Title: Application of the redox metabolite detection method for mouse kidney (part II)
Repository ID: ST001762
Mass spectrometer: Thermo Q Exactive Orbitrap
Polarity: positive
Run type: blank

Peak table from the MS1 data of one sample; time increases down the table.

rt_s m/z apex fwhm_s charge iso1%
885 545.460 3.0e4 43 - -
885 200.863 2.8e4 82 - -
885 159.065 2.4e4 13 - -
885 488.358 2.2e4 28 - -
886 124.112 2.9e4 42 - -
886 121.040 2.6e4 30 - -
886 242.175 2.2e4 58 - -
888 242.879 3.1e4 51 - -
888 128.070 2.6e4 28 - -
888 217.107 2.3e4 9 - -
888 247.226 2.1e4 10 - -
888 191.111 2.0e4 21 - -
888 283.224 2.0e4 19 - -
889 178.872 3.1e4 127 - -
889 266.955 2.8e4 36 - -
889 260.149 2.4e4 33 - -
889 237.169 2.4e4 43 - -
891 465.376 2.8e4 34 - -
891 296.918 2.6e4 55 - -
891 327.077 2.5e4 31 - -
891 125.038 2.5e4 9 - -
891 225.148 2.4e4 51 - -
891 137.046 2.1e4 18 - -
891 107.070 2.0e4 9 - -
892 476.198 3.3e4 380 - -
892 262.866 3.1e4 91 - -
892 332.005 2.9e4 172 - -
892 121.065 2.5e4 52 - -
892 274.893 2.5e4 16 - -
892 148.025 2.4e4 10 - -
892 195.088 2.4e4 25 - -
892 332.185 2.4e4 21 - -
892 122.096 2.1e4 58 - -
892 184.144 1.9e4 12 - -
892 131.118 1.9e4 19 - -
892 535.264 1.9e4 21 - -
894 257.247 3.0e4 19 - -
894 238.143 1.8e4 13 - -
894 121.076 1.8e4 15 - -
895 137.096 2.9e4 85 - -
895 532.384 2.2e4 66 - -
895 288.253 2.2e4 18 - -
895 160.133 2.0e4 9 - -
895 437.345 2.0e4 12 - -
895 759.221 1.9e4 7 - -
897 259.890 3.3e4 57 - -
897 145.985 2.8e4 42 - -
897 324.216 2.5e4 9 - -
898 439.220 3.3e4 45 - -
898 685.202 3.0e4 212 - -
898 576.410 2.4e4 10 - -
898 219.898 2.4e4 19 - -
898 200.201 2.2e4 19 - -
900 290.268 3.3e4 81 - -
900 245.222 2.7e4 12 - -
900 224.164 2.5e4 33 - -
900 182.009 2.5e4 12 - -
900 202.933 2.5e4 24 - -
900 173.153 2.1e4 12 - -
900 379.874 1.8e4 9 - -
900 231.159 1.7e4 15 - -
901 203.955 2.4e4 22 - -
901 140.107 2.1e4 49 - -
901 174.149 1.8e4 10 - -
903 219.983 2.5e4 21 - -
903 344.227 2.5e4 67 - -
904 403.305 2.3e4 10 - -
904 280.899 2.1e4 10 - -
906 236.875 2.7e4 78 - -
906 144.102 2.7e4 49 - -
906 278.202 2.1e4 30 - -
906 111.117 2.1e4 25 - -
907 145.122 2.4e4 70 - -
907 148.025 2.1e4 18 - -
907 275.978 2.0e4 21 - -
907 218.139 2.0e4 9 - -
909 314.146 2.2e4 22 - -
909 102.013 2.2e4 37 - -
909 415.211 2.0e4 22 - -
910 195.088 2.5e4 16 - -
910 124.040 1.8e4 34 - -
912 74.099 2.7e4 6 - -
912 211.108 2.7e4 10 - -
912 155.982 2.4e4 52 - -
912 224.185 1.9e4 13 - -
912 191.111 1.9e4 10 - -
913 263.910 2.6e4 66 - -
913 278.903 2.6e4 9 - -
913 236.164 2.4e4 40 - -
913 125.038 2.4e4 36 - -
915 496.810 3.1e4 70 - -
915 175.112 2.8e4 75 - -
915 343.295 2.0e4 24 - -
915 204.123 2.0e4 15 - -
916 405.299 2.8e4 87 - -
916 133.101 2.3e4 9 - -
916 131.162 2.3e4 25 - -
918 189.123 2.6e4 64 - -
918 172.958 2.4e4 16 - -
918 229.216 2.4e4 27 - -
